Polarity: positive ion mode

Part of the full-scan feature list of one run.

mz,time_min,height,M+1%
554.561,17.50,6.2e1,-
718.711,17.50,5.8e1,-
599.524,17.50,4.9e1,-
524.510,17.50,4.6e1,-
750.725,17.50,4.5e1,-
626.578,17.50,4.4e1,-
687.655,17.50,4.4e1,-
697.649,17.50,4.2e1,-
728.688,17.50,3.9e1,-
547.497,17.50,3.8e1,-
496.479,17.50,2.7e1,-
506.459,17.50,2.5e1,-
647.628,17.51,6.3e1,-
577.543,17.51,5.7e1,-
588.543,17.51,5.5e1,-
614.556,17.51,5.3e1,-
685.623,17.51,4.7e1,-
522.495,17.51,4.6e1,-
520.485,17.51,3.9e1,-
510.494,17.51,3.8e1,-
573.514,17.51,3.7e1,-
766.716,17.51,3.3e1,-
607.586,17.52,7.7e1,-
560.511,17.52,4.7e1,-
742.718,17.52,3.5e1,-
229.140,17.52,2.9e1,-
609.617,17.53,7.0e1,-
595.586,17.53,7.0e1,-
649.631,17.53,6.4e1,-
708.673,17.53,6.3e1,-
716.684,17.53,6.0e1,-
612.557,17.53,5.6e1,-
642.580,17.53,5.2e1,-
563.525,17.53,4.9e1,-
469.925,17.53,4.7e1,-
597.610,17.53,3.9e1,-
547.490,17.53,3.4e1,-
584.610,17.53,3.2e1,-
715.666,17.53,3.2e1,-
511.502,17.53,2.6e1,-
518.464,17.53,2.3e1,-
442.310,17.53,2.1e1,-
605.899,17.53,2.1e1,-
623.619,17.54,7.8e1,-
644.611,17.54,7.2e1,-
633.603,17.54,7.0e1,-
656.606,17.54,6.1e1,-
659.611,17.54,5.8e1,-
524.519,17.54,5.4e1,-
617.572,17.54,5.3e1,-
565.542,17.54,5.2e1,-
579.568,17.54,4.8e1,-
697.631,17.54,4.0e1,-
546.497,17.54,3.6e1,-
585.510,17.54,3.5e1,-
726.688,17.54,3.4e1,-
711.649,17.54,3.2e1,-
616.570,17.55,7.8e1,-
630.589,17.55,7.4e1,-
668.629,17.55,6.0e1,-
553.547,17.55,5.3e1,-
587.529,17.55,4.7e1,-
643.588,17.55,4.6e1,-
551.525,17.55,4.4e1,-
823.551,17.55,3.4e1,-
558.497,17.55,3.2e1,-
540.545,17.56,5.6e1,-
675.657,17.56,5.4e1,-
748.723,17.56,4.5e1,-
413.265,17.56,4.3e1,-
611.625,17.56,4.1e1,-
747.752,17.56,2.4e1,-
900.664,17.56,2.2e1,-
1222.755,17.56,2.2e1,-
902.698,17.56,1.9e1,-
688.660,17.56,7.0e1,-
677.652,17.56,5.8e1,-
538.531,17.56,5.6e1,-
429.366,17.56,4.7e1,-
567.559,17.56,4.7e1,-
537.514,17.56,4.6e1,-
657.592,17.56,4.4e1,-
699.642,17.56,4.1e1,-
639.652,17.56,3.6e1,-
508.478,17.56,2.9e1,-
609.605,17.57,6.8e1,-
631.582,17.57,6.5e1,-
629.572,17.57,5.0e1,-
601.545,17.57,4.2e1,-
625.638,17.57,4.0e1,-
563.530,17.57,4.0e1,-
613.547,17.57,3.6e1,-
430.380,17.57,2.4e1,-
112.087,17.57,2.0e1,-
736.719,17.58,5.2e1,-
762.737,17.58,4.3e1,-
712.668,17.58,4.3e1,-
600.536,17.58,4.2e1,-
587.515,17.58,3.7e1,-
492.453,17.58,3.1e1,-
326.878,17.58,2.9e1,-
506.468,17.58,2.9e1,-
215.128,17.58,2.5e1,-
509.478,17.58,2.1e1,-
550.524,17.59,5.9e1,-
591.554,17.59,5.2e1,-
671.618,17.59,4.4e1,-
572.517,17.59,4.1e1,-
683.648,17.59,3.7e1,-
524.509,17.59,3.7e1,-
510.502,17.59,3.0e1,-
612.643,17.59,2.8e1,-
764.712,17.59,2.7e1,-
541.548,17.59,2.6e1,-
427.299,17.59,1.9e1,-
201.233,17.60,6.9e1,-
128.144,17.60,6.8e1,-
725.681,17.60,2.5e1,-
471.332,17.60,2.1e1,-
102.127,17.61,5.7e1,-
105.955,17.61,5.0e1,-
665.672,17.61,4.5e1,-
714.672,17.61,4.5e1,-
186.152,17.61,3.8e1,-
554.555,17.61,5.6e1,-
186.147,17.61,4.9e1,-
698.656,17.61,4.7e1,-
760.731,17.61,4.7e1,-
548.512,17.61,4.3e1,-
726.660,17.61,3.8e1,-
304.976,17.61,3.1e1,-
197.976,17.61,2.2e1,-
658.617,17.62,6.8e1,-
718.683,17.62,5.4e1,-
752.701,17.62,3.4e1,-
547.497,17.62,3.0e1,-
421.329,17.62,2.3e1,-
903.732,17.62,2.3e1,-
605.577,17.63,5.4e1,-
746.704,17.63,4.9e1,-
627.569,17.63,4.3e1,-
639.663,17.63,4.2e1,-
909.768,17.63,3.4e1,-
560.506,17.63,3.4e1,-
773.816,17.63,2.8e1,-
759.693,17.63,2.8e1,-
512.519,17.63,2.4e1,-
847.686,17.63,2.1e1,-
722.906,17.63,1.9e1,-
401.939,17.64,5.2e1,-
643.576,17.64,4.4e1,-
841.789,17.64,2.8e1,-
653.554,17.64,2.7e1,-
532.483,17.64,2.6e1,-
141.140,17.64,1.9e1,-
632.600,17.65,7.9e1,-
692.670,17.65,7.3e1,-
720.690,17.65,5.9e1,-
738.699,17.65,5.1e1,-
614.547,17.65,4.9e1,-
561.505,17.65,4.0e1,-
977.782,17.65,3.5e1,-
469.922,17.66,7.8e1,-
666.671,17.66,6.4e1,-
665.650,17.66,5.3e1,-
667.587,17.66,3.8e1,-
1210.698,17.66,3.7e1,-
1221.743,17.66,3.0e1,-
907.825,17.66,2.6e1,-
528.548,17.66,2.0e1,-
1110.792,17.67,7.2e1,-
700.658,17.67,5.4e1,-
619.599,17.67,5.3e1,-
617.570,17.67,4.7e1,-
703.682,17.67,3.2e1,-
862.466,17.67,2.2e1,-
1042.801,17.67,7.5e1,-
802.778,17.67,6.9e1,-
704.674,17.67,6.2e1,-
1021.658,17.67,5.7e1,-
870.775,17.67,5.5e1,-
413.270,17.67,3.3e1,-
1285.789,17.67,2.5e1,-
518.460,17.67,2.3e1,-
772.829,17.67,2.2e1,-
741.875,17.68,7.5e1,-
649.632,17.68,7.0e1,-
724.684,17.68,6.1e1,-
877.844,17.68,6.0e1,-
645.593,17.68,5.7e1,-
675.658,17.68,5.5e1,-
536.511,17.68,4.6e1,-
1081.812,17.68,4.5e1,-
1149.804,17.68,4.0e1,-
553.552,17.68,3.6e1,-
705.695,17.68,3.6e1,-
765.717,17.68,2.9e1,-
782.731,17.68,2.2e1,-
1618.643,17.68,2.0e1,-
514.527,17.68,2.0e1,-
